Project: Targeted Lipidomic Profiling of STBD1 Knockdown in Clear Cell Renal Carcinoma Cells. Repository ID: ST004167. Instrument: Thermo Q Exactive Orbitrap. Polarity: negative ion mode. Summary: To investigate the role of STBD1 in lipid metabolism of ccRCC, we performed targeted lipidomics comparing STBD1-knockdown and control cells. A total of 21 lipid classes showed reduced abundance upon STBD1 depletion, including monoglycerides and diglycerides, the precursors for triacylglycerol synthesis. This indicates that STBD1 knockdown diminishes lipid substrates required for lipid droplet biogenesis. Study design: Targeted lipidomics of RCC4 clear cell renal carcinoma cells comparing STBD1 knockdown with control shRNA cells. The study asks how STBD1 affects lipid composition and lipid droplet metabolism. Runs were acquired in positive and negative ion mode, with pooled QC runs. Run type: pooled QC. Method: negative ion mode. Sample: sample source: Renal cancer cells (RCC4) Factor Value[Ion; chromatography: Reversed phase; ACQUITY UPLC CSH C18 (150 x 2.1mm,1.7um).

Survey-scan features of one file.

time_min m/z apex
14.92 738.699 3.0e4
14.92 801.695 2.9e4
14.92 1013.724 2.0e4
14.94 663.847 1.7e4
15.05 982.786 7.4e4
15.05 521.914 1.9e4
15.05 562.824 1.8e4
15.05 1074.811 1.8e4
15.08 1371.934 4.8e4
15.08 1008.801 4.6e4
15.08 279.857 2.6e4
15.11 1393.915 1.6e4
15.14 784.696 1.2e5
15.14 1397.950 1.1e5
15.14 1265.982 1.9e4
15.16 794.725 1.2e5
15.16 741.674 1.0e5
15.16 1419.931 4.0e4
15.19 768.709 1.7e5
15.19 758.681 1.6e5
15.19 760.679 5.4e4
15.19 882.686 3.8e4
15.19 1487.920 1.7e4
15.22 1423.966 1.5e5
15.22 756.665 1.0e5
15.22 788.691 7.5e4
15.22 767.697 5.2e4
15.22 1445.946 5.0e4
15.22 243.953 3.6e4
15.22 1513.936 2.3e4
15.24 647.466 8.1e4
15.24 736.683 6.6e4
15.24 726.655 5.6e4
15.24 1042.817 2.4e4
15.24 867.715 1.8e4
15.27 1449.981 1.4e5
15.27 1471.962 4.9e4
15.27 1539.948 2.2e4
15.27 1041.810 2.0e4
15.30 1385.950 2.3e4
15.35 1411.966 4.4e4
15.35 1497.979 1.8e4
15.35 1433.948 1.7e4
15.38 966.790 3.4e4
15.41 798.711 3.5e4
15.41 821.745 2.5e4
15.41 619.435 1.5e4
15.44 728.670 4.5e4
15.44 738.699 4.5e4
15.44 1437.981 4.1e4
15.44 325.863 2.4e4
15.44 306.938 1.9e4
15.44 884.710 1.5e4
15.44 1459.962 1.5e4
15.47 1421.947 1.1e5
15.47 782.725 8.4e4
15.47 1373.949 8.2e4
15.47 1489.933 3.9e4
15.47 799.715 3.1e4
15.47 1395.931 3.0e4
15.47 946.747 2.9e4
15.47 972.764 2.5e4
15.47 1479.905 2.0e4
15.47 265.951 1.7e4
15.49 812.736 7.3e4
15.49 1557.926 2.7e4
15.49 1651.926 2.1e4
15.52 1447.962 1.8e5
15.52 750.698 9.9e4
15.52 740.670 8.3e4
15.52 1515.951 6.3e4
15.52 1064.871 4.2e4
15.52 742.668 3.9e4
15.52 1583.939 3.7e4
15.52 767.689 3.1e4
15.52 1505.921 2.6e4
15.52 1573.908 1.9e4
15.52 207.066 1.8e4
15.52 1054.842 1.7e4
15.55 1102.863 1.7e4
15.55 1076.847 1.7e4
15.57 1473.978 1.7e5
15.57 1541.965 6.3e4
15.57 1010.816 4.9e4
15.57 1090.887 3.4e4
15.57 1531.936 2.3e4
15.57 1677.940 1.7e4
15.57 1600.925 1.7e4
15.57 345.192 1.5e4
15.60 1609.953 3.1e4
15.60 1465.971 1.8e4
15.63 521.913 1.5e4
15.65 1479.016 1.1e5
15.65 1413.981 9.7e4
15.65 1499.993 3.9e4
15.65 1435.962 3.9e4
15.65 1387.966 2.8e4
15.65 1567.981 2.0e4
15.65 307.852 1.5e4
15.68 1439.997 1.4e5
15.68 752.714 1.0e5
15.68 1461.978 4.9e4
15.68 813.732 4.5e4
15.68 822.757 4.2e4
15.68 1529.966 1.8e4
15.68 297.207 1.6e4
15.68 422.837 1.6e4
15.71 796.741 1.3e5
15.74 1466.015 2.5e4
15.74 248.984 2.4e4
15.74 231.871 2.0e4
15.76 754.686 4.5e4
15.76 289.130 1.6e4
15.76 1349.949 1.5e4
15.79 236.105 9.9e4
15.79 1423.963 9.9e4
15.79 1375.964 7.9e4
15.79 1585.954 4.3e4
15.79 1397.947 3.0e4
15.79 1491.949 3.0e4
15.79 702.516 2.2e4
15.79 212.785 2.0e4
15.82 473.283 1.3e5
15.82 1517.966 8.7e4
15.82 221.842 8.2e4
15.82 502.138 4.9e4
15.82 1507.935 4.0e4
15.82 494.106 3.8e4
15.82 315.834 3.5e4
15.82 265.851 3.2e4
15.82 344.136 3.0e4
15.82 317.831 2.8e4
15.82 1601.936 2.6e4
15.82 216.780 2.6e4
15.82 1575.920 2.5e4
15.82 1559.943 2.4e4
15.82 327.218 2.0e4
15.82 496.103 1.9e4
15.82 562.149 1.8e4
15.82 1511.946 1.8e4
15.82 212.911 1.6e4
15.82 1481.921 1.6e4
15.82 309.171 1.5e4
15.84 219.845 1.3e5
15.84 805.624 7.1e4
15.84 1611.968 5.2e4
15.84 492.109 4.2e4
15.84 795.595 4.1e4
15.84 1533.949 3.8e4
15.84 504.135 3.4e4
15.84 214.783 3.2e4
15.84 243.124 1.8e4
15.84 218.778 1.5e4
15.84 281.212 1.5e4
15.87 1543.979 1.0e5
15.87 512.167 2.7e4
15.87 1653.943 2.6e4
15.87 1669.924 2.1e4
15.87 1679.958 1.9e4
15.87 633.487 1.8e4
15.87 1747.945 1.7e4
15.87 493.242 1.7e4
15.87 222.158 1.5e4
15.90 1480.026 1.2e5
15.90 1502.008 3.9e4
15.90 272.231 1.6e4
15.92 1092.902 1.7e5
15.92 1118.918 1.3e5
15.92 1082.873 8.7e4
15.92 1108.890 7.2e4
15.92 1415.997 5.6e4
15.92 1437.977 3.2e4
15.92 1160.890 3.1e4
15.92 743.485 2.4e4
15.95 1442.012 1.5e5
15.95 1463.993 5.3e4
15.95 1389.980 2.4e4
15.98 778.730 6.8e4
15.98 1468.028 2.8e4
16.03 227.165 1.7e4
16.03 313.202 1.6e4
16.06 1509.948 2.5e4
16.06 552.121 1.9e4
16.06 1603.950 1.7e4
16.06 277.145 1.5e4
16.06 489.278 1.5e4
16.09 1425.978 1.5e5
16.09 1452.999 1.3e5
16.09 780.745 7.2e4
16.09 1545.997 6.4e4
16.09 1493.966 5.7e4
16.09 1377.980 5.6e4
16.09 1094.916 5.2e4
16.09 648.470 4.4e4
16.09 1535.964 4.2e4
16.09 1519.981 4.1e4
16.09 1613.982 3.7e4
16.09 248.986 3.0e4
16.09 1483.936 2.8e4
16.09 1561.956 2.7e4
16.09 1587.970 1.9e4
16.09 1565.963 1.8e4
16.09 1682.974 1.8e4
16.09 232.931 1.8e4
16.09 283.228 1.8e4
16.09 1629.943 1.6e4
16.09 554.118 1.5e4
16.09 1578.939 1.5e4
16.12 824.771 9.5e4
16.12 1483.046 2.9e4
16.12 328.169 1.9e4
16.20 1418.011 4.3e4
16.20 1445.030 2.8e4
16.20 269.140 1.6e4
16.23 1470.040 1.8e4
16.25 267.848 2.2e4
16.25 331.177 1.6e4
16.28 1120.933 1.1e5
16.28 1094.917 1.0e5
16.28 339.233 5.0e4
16.28 378.154 3.0e4
16.28 1110.904 3.0e4
16.28 215.092 2.1e4
16.28 230.049 1.7e4
16.28 210.949 1.7e4
16.28 332.922 1.5e4
16.33 1459.045 7.9e4
16.33 1408.019 1.5e4
16.36 1484.057 2.4e4
16.36 1521.994 2.0e4
16.39 537.901 2.4e4
16.39 694.786 2.0e4
16.39 552.120 1.5e4
16.41 1123.945 1.7e4
16.41 716.842 1.6e4
16.44 512.879 4.2e4
16.47 1132.867 2.3e4
16.47 229.181 1.7e4
16.49 656.886 6.6e4
16.49 636.828 4.3e4
16.49 714.844 4.2e4
16.49 704.815 3.6e4
16.52 646.857 6.1e4
16.52 434.862 4.3e4
16.52 626.799 2.3e4
16.52 706.812 2.1e4
16.52 772.802 2.0e4
16.52 595.859 1.9e4
16.52 594.843 1.8e4
16.55 492.821 3.0e4
16.55 1134.882 2.9e4
16.57 1460.057 5.7e4
16.57 1108.867 4.0e4
16.57 294.951 2.5e4
16.57 275.880 2.1e4
16.57 333.136 1.7e4
16.57 1483.043 1.6e4
16.60 402.885 1.7e4
16.63 311.223 3.6e4
16.63 241.181 2.6e4
16.63 835.798 2.1e4
16.63 633.487 1.7e4
16.65 366.875 4.4e4
16.65 430.927 1.6e4
16.68 490.824 3.9e4
16.68 424.834 3.4e4
16.68 704.815 3.1e4
16.68 560.809 3.0e4
16.68 628.796 2.8e4
16.68 459.885 2.1e4
16.71 500.853 8.2e4
16.71 432.865 6.9e4
16.71 568.840 5.6e4
16.71 502.850 4.8e4
16.71 570.837 4.3e4
16.71 636.828 4.0e4
16.71 638.825 3.1e4
16.71 422.837 2.4e4
16.71 482.793 2.2e4
16.71 605.888 1.7e4
16.71 548.783 1.7e4
16.71 694.787 1.5e4
16.71 480.795 1.5e4
16.71 792.860 1.5e4
16.73 877.664 3.3e4
16.73 1160.900 2.1e4
16.73 521.914 1.5e4
16.76 468.897 2.8e4
16.76 400.909 1.7e4
16.78 367.907 7.5e4
16.78 283.171 5.6e4
16.78 377.273 5.5e4
16.78 269.155 4.7e4
16.78 932.865 4.5e4
16.78 315.254 3.7e4
16.78 958.881 2.4e4
16.78 230.049 2.3e4
16.78 255.197 2.2e4
16.78 1162.913 2.0e4
16.78 226.966 1.5e4
16.81 378.919 9.5e4
16.81 242.176 8.8e4
16.81 675.497 8.7e4
16.81 221.154 6.6e4
16.81 338.198 5.3e4
16.81 221.024 5.0e4
16.81 1136.898 4.3e4
16.81 701.513 4.1e4
16.81 241.946 2.9e4
16.81 341.270 2.0e4
16.81 299.223 2.0e4
16.81 205.988 1.9e4
16.81 241.108 1.8e4
16.81 223.839 1.8e4
16.81 299.187 1.6e4
16.84 361.164 7.6e4
16.84 1086.883 5.4e4
16.84 387.239 2.4e4
16.84 1112.899 1.7e4
16.84 309.172 1.7e4
16.84 255.124 1.7e4
16.87 220.147 2.3e4
16.87 368.268 1.8e4
16.87 303.145 1.6e4
16.87 253.145 1.5e4
16.92 429.151 2.5e4
16.95 504.865 2.4e4
16.98 656.886 5.2e4
17.00 1465.969 2.0e4
17.00 572.853 1.9e4
17.00 605.889 1.7e4
17.03 473.306 3.6e4
17.03 724.873 3.3e4
17.03 772.802 1.9e4
17.06 714.844 3.9e4
17.06 919.710 3.8e4
17.06 1114.915 2.3e4
17.06 909.680 1.7e4
17.08 1365.975 1.9e4
17.08 362.167 1.5e4
17.11 367.264 5.2e4
17.11 381.280 4.3e4
17.11 443.898 1.5e4
17.14 225.113 2.3e4
17.16 782.832 2.2e4
17.16 650.868 1.5e4
17.19 648.854 2.2e4
17.19 792.861 1.6e4
17.22 373.223 1.9e4
17.30 552.121 1.8e4
17.54 554.117 2.0e4
17.75 255.822 9.7e4
17.75 257.819 9.5e4
17.81 267.197 2.3e4
17.86 259.816 3.7e4
17.94 421.227 9.6e4
18.03 266.152 2.2e4
18.27 329.234 1.7e4
18.33 279.164 1.9e4
18.33 232.931 1.8e4
18.35 390.870 1.5e4
18.43 265.148 1.6e5
18.49 243.755 2.2e4
18.51 344.886 4.0e4
18.57 346.882 4.1e4
18.57 491.360 2.6e4
18.59 239.760 1.7e4
18.62 359.208 1.5e4
18.65 493.112 5.1e4
18.65 495.109 4.7e4
18.67 201.802 4.4e4
18.67 209.849 2.5e4
18.67 497.106 1.6e4
18.70 212.849 5.1e4
18.70 210.848 3.4e4
18.70 241.758 3.4e4
18.70 206.850 2.5e4
18.70 214.851 2.3e4
18.70 211.850 2.2e4
18.70 208.849 2.0e4
18.73 379.269 4.7e4
18.73 270.798 3.0e4
18.73 351.135 2.5e4
18.73 348.879 1.6e4
18.76 325.185 1.5e4
18.78 492.109 1.8e5
18.78 494.106 1.7e5
18.78 496.103 6.0e4
18.84 268.801 4.5e4
18.89 457.317 1.6e4
18.92 326.760 1.5e4
18.97 220.101 1.5e4
19.00 462.735 1.9e4
19.08 278.830 4.7e4
19.13 266.804 2.9e4
19.16 530.722 2.0e4
19.18 276.833 3.6e4
19.18 295.820 2.4e4
19.18 220.871 1.8e4
19.21 344.820 2.1e4
